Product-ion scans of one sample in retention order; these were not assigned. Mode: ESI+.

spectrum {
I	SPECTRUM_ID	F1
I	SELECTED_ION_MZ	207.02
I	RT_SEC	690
m/e        rel_int
=====================
115.9643   100
133.9745   29
137.0823   14
156.9904   7
161.0822   7
165.9909   19
179.0930   13
184.0015   33
}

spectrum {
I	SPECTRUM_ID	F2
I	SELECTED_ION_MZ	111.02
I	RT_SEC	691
m/e        rel_int
=====================
88.0047    100
94.0656    9
97.0099    69
106.0151   4
}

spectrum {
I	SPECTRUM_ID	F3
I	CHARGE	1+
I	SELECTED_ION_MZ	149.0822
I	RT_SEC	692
m/e        rel_int
=====================
81.0452    8
85.0403    7
107.0606   11
108.0572   14
108.0685   100
109.0763   5
122.0714   37
140.0818   12
149.0821   83
}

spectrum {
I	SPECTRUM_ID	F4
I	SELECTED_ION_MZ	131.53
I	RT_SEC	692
m/e        rel_int
=====================
88.0047    100
97.0099    50
115.9643   35
116.9722   6
}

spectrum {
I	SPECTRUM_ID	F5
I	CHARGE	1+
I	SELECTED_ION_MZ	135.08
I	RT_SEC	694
m/e        rel_int
=====================
84.0323    10
93.0452    100
94.0530    88
95.0609    4
135.0791   94
}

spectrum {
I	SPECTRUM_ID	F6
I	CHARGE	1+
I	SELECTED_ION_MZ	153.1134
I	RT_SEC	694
m/e        rel_int
=====================
85.0766    7
89.0025    8
95.0608    14
98.0077    4
110.0716   10
111.0799   10
111.0919   21
112.0872   100
136.0869   30
153.1133   46
}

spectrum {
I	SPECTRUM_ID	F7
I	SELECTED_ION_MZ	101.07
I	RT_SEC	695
m/e        rel_int
=====================
84.0451    4
84.0688    16
84.0813    84
86.0844    10
101.0714   100
}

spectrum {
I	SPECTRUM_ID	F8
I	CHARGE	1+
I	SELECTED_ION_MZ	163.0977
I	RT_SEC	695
m/e        rel_int
=====================
81.0453    47
82.0531    57
95.0608    8
121.0763   4
122.0715   75
123.0792   87
136.0869   26
140.0818   13
146.0711   5
163.0977   100
}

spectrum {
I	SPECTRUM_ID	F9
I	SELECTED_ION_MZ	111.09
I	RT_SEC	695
m/e        rel_int
=====================
88.0047    95
94.0657    5
97.0099    64
111.0919   100
}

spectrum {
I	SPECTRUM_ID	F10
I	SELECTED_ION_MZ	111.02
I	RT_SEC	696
m/e        rel_int
=====================
88.0048    100
94.0655    7
97.0100    72
}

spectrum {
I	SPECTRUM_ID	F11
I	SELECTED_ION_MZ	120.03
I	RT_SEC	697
m/e        rel_int
=====================
79.0296    81
80.0375    6
93.0452    100
}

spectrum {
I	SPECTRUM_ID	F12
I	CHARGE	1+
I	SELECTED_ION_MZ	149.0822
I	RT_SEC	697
m/e        rel_int
=====================
81.0453    7
85.0402    6
107.0606   12
108.0685   100
122.0714   34
140.0818   11
149.0822   75
}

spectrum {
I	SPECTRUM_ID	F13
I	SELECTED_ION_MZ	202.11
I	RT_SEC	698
m/e        rel_int
=====================
114.9564   14
120.0558   9
132.9667   7
161.0820   100
162.0900   5
175.0976   4
178.9596   25
179.0927   11
202.1085   37
}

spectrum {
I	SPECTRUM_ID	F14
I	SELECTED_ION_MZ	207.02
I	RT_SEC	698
m/e        rel_int
=====================
115.9643   100
133.9746   29
137.0821   14
156.9905   6
161.0824   6
165.9909   20
179.0923   11
184.0014   30
}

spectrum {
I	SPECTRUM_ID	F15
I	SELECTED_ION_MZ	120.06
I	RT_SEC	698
m/e        rel_int
=====================
79.0296    70
80.0376    8
93.0452    100
}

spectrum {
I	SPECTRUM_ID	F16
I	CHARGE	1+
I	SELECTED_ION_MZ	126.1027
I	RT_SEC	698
m/e        rel_int
=====================
82.0657    10
83.0610    5
84.0562    6
84.0813    8
85.0765    37
86.0843    23
97.0766    2
99.0921    5
109.0763   47
126.1027   100
}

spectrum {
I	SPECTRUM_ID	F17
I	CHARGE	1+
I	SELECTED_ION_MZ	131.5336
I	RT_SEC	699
m/e        rel_int
=====================
88.0047    100
97.0099    50
115.9643   36
116.9723   6
}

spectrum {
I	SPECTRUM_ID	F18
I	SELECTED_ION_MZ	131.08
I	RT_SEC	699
m/e        rel_int
=====================
88.0047    100
97.0099    52
115.9643   37
116.9720   7
}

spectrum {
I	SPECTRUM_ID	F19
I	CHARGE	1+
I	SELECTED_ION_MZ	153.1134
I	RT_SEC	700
m/e        rel_int
=====================
85.0765    7
89.0024    7
95.0608    15
98.0077    5
110.0715   9
111.0798   10
111.0919   20
112.0872   100
136.0868   29
153.1132   40
}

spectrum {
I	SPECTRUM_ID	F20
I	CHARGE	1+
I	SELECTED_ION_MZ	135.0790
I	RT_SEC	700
m/e        rel_int
=====================
84.0323    8
93.0452    100
94.0530    92
95.0609    4
135.0791   91
}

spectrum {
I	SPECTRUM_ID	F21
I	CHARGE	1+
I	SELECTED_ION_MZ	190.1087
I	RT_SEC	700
m/e        rel_int
=====================
80.0501    12
108.0559   11
122.0714   7
148.0866   8
149.0820   100
150.0898   14
163.0976   9
167.0064   11
173.0818   10
190.1083   47
}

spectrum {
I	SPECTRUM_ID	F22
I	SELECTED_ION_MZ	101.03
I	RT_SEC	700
m/e        rel_int
=====================
83.0246    5
84.0687    23
84.0813    100
86.0843    12
}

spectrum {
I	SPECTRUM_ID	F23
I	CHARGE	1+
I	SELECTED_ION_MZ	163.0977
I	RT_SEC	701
m/e        rel_int
=====================
81.0453    55
82.0531    70
95.0608    9
98.0717    5
122.0714   80
123.0792   100
136.0869   23
140.0818   12
146.0712   5
163.0977   99
}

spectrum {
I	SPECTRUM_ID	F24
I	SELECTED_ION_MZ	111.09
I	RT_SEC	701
m/e        rel_int
=====================
88.0047    97
97.0099    65
111.0919   100
}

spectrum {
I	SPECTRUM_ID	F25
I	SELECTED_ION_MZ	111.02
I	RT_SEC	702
m/e        rel_int
=====================
88.0047    100
94.0656    8
97.0099    66
}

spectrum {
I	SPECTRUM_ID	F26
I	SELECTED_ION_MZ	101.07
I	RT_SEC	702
m/e        rel_int
=====================
84.0449    4
84.0687    17
84.0813    91
86.0844    12
101.0713   100
}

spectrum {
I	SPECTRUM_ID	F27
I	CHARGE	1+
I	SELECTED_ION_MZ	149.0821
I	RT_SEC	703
m/e        rel_int
=====================
81.0454    7
85.0403    8
107.0607   13
108.0569   19
108.0685   100
122.0714   40
140.0819   9
149.0822   93
}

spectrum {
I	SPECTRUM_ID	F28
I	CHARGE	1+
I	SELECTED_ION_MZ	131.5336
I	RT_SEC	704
m/e        rel_int
=====================
88.0047    100
97.0099    50
115.9642   36
116.9723   6
}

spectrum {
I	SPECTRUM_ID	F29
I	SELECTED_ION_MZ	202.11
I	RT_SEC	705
m/e        rel_int
=====================
114.9564   16
120.0558   10
132.9668   8
161.0820   100
162.0900   6
175.0973   5
178.9595   25
179.0926   13
202.1086   38
}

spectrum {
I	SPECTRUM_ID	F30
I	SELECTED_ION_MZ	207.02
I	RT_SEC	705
m/e        rel_int
=====================
115.9643   100
116.9722   4
133.9746   27
137.0821   11
156.9905   5
161.0822   6
165.9908   19
179.0930   8
184.0015   26
}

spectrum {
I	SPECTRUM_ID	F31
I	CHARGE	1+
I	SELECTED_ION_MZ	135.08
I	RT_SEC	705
m/e        rel_int
=====================
84.0323    9
93.0452    100
94.0530    90
95.0607    4
135.0790   95
}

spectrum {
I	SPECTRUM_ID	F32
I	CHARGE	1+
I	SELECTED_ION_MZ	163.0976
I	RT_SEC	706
m/e        rel_int
=====================
81.0453    47
82.0531    54
95.0608    9
98.0716    5
122.0714   68
123.0792   83
136.0869   24
140.0818   12
146.0710   4
163.0976   100
}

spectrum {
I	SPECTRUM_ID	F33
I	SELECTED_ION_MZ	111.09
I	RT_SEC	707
m/e        rel_int
=====================
88.0047    83
94.0655    4
97.0099    61
106.0151   4
111.0919   100
}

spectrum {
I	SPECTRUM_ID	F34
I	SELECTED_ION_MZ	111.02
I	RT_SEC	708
m/e        rel_int
=====================
88.0047    100
97.0099    70
}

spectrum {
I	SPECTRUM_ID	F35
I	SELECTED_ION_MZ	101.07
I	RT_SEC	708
m/e        rel_int
=====================
83.0245    4
83.0608    4
84.0687    16
84.0813    76
86.0844    6
101.0713   100
}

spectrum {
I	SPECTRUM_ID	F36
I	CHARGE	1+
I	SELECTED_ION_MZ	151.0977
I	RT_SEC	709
m/e        rel_int
=====================
83.0609    6
84.0561    3
109.0763   7
110.0715   56
111.0793   73
124.0869   15
134.0712   9
151.0976   100
}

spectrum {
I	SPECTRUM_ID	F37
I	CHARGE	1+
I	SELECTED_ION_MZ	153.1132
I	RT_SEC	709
m/e        rel_int
=====================
85.0765    8
89.0024    9
95.0607    14
98.0077    5
110.0716   10
111.0797   10
111.0919   20
112.0872   100
136.0868   29
153.1132   44
}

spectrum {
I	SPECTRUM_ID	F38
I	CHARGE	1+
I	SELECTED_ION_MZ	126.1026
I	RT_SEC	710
m/e        rel_int
=====================
82.0657    10
83.0609    4
84.0561    6
84.0813    9
85.0765    36
86.0844    21
97.0764    2
99.0920    6
109.0763   44
126.1027   100
}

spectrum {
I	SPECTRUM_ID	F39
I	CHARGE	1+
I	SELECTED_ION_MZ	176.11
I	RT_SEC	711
m/e        rel_int
=====================
90.9772    16
107.9670   100
134.0712   9
135.0663   15
135.0789   20
136.0744   10
159.0084   14
}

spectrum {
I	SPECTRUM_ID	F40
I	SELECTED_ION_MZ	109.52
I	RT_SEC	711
m/e        rel_int
=====================
87.0045    100
93.0453    7
96.0098    13
}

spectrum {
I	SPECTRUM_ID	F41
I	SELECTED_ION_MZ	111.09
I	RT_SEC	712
m/e        rel_int
=====================
88.0047    46
97.0099    31
111.0919   100
}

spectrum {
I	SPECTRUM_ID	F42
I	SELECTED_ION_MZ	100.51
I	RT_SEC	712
m/e        rel_int
=====================
83.0860    100
}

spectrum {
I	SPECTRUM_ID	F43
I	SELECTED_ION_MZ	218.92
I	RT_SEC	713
m/e        rel_int
=====================
80.9484    5
82.9454    100
90.9771    30
}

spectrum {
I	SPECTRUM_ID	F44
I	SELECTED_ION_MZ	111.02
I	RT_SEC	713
m/e        rel_int
=====================
88.0047    100
97.0099    47
}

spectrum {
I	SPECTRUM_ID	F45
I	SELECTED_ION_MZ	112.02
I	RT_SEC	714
m/e        rel_int
=====================
88.0047    7
89.0024    100
98.0076    46
}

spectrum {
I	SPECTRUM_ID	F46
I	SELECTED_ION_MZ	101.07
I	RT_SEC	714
m/e        rel_int
=====================
76.9335    5
89.0024    100
90.0012    40
98.0076    61
99.0063    20
101.0713   84
}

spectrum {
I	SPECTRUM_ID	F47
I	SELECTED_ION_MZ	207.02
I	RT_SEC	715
m/e        rel_int
=====================
115.9643   100
133.9746   26
156.9905   5
165.9908   19
184.0014   28
}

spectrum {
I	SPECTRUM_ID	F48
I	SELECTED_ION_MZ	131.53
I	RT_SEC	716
m/e        rel_int
=====================
88.0047    100
97.0098    46
115.9642   40
116.9722   6
}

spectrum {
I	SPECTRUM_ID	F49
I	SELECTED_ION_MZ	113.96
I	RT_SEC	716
m/e        rel_int
=====================
90.0011    7
90.9481    34
91.0010    100
99.0064    7
100.0062   54
113.9638   25
}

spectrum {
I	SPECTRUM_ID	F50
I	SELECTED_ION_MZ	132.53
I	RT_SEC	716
m/e        rel_int
=====================
88.0047    9
89.0024    100
98.0076    39
100.0145   6
101.0114   4
115.9642   5
117.9596   39
118.9677   6
}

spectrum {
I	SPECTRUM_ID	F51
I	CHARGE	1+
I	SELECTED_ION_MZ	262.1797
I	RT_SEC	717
m/e        rel_int
=====================
198.8830   2
217.9019   3
226.8788   3
238.8780   19
238.9489   6
244.8883   5
256.8885   44
262.1798   100
}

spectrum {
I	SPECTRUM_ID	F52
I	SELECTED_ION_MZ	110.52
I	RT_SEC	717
m/e        rel_int
=====================
87.0045    59
88.0047    100
96.0097    7
97.0099    69
106.0150   4
}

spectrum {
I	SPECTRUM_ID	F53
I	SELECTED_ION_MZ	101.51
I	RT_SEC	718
m/e        rel_int
=====================
79.0184    70
88.0236    32
89.0024    9
90.0012    100
98.0077    5
99.0064    53
}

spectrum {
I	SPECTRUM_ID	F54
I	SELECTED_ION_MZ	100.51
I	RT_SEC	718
m/e        rel_int
=====================
76.9336    6
88.0047    5
89.0024    100
98.0076    74
}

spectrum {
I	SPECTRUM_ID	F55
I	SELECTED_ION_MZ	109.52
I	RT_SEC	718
m/e        rel_int
=====================
77.9993    7
86.0069    8
87.0045    100
96.0097    13
}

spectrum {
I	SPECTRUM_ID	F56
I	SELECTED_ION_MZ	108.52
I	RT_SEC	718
m/e        rel_int
=====================
77.0017    8
85.0073    18
86.0069    100
88.0047    10
95.0120    9
97.0098    6
}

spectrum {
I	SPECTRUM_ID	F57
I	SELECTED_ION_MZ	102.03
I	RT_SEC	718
m/e        rel_int
=====================
79.0184    100
88.0236    43
90.0012    14
91.0010    5
99.0064    6
}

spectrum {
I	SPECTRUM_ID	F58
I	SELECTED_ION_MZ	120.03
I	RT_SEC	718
m/e        rel_int
=====================
78.9311    95
85.0073    4
88.0047    100
96.9416    25
97.0100    61
97.0158    8
113.9640   19
115.9643   34
116.9720   10
}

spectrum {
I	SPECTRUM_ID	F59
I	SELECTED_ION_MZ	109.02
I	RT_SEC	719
m/e        rel_int
=====================
77.0017    8
86.0069    100
95.0120    11
}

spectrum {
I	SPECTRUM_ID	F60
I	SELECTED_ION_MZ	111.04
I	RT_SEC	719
m/e        rel_int
=====================
88.0047    100
97.0099    61
106.0151   4
}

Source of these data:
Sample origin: Homo sapiens
Mass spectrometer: Q Exactive
Method: Q Exactive
Material: feces
Dataset: AMG SeedGrant
Tags: fecal, American gut, uk gut
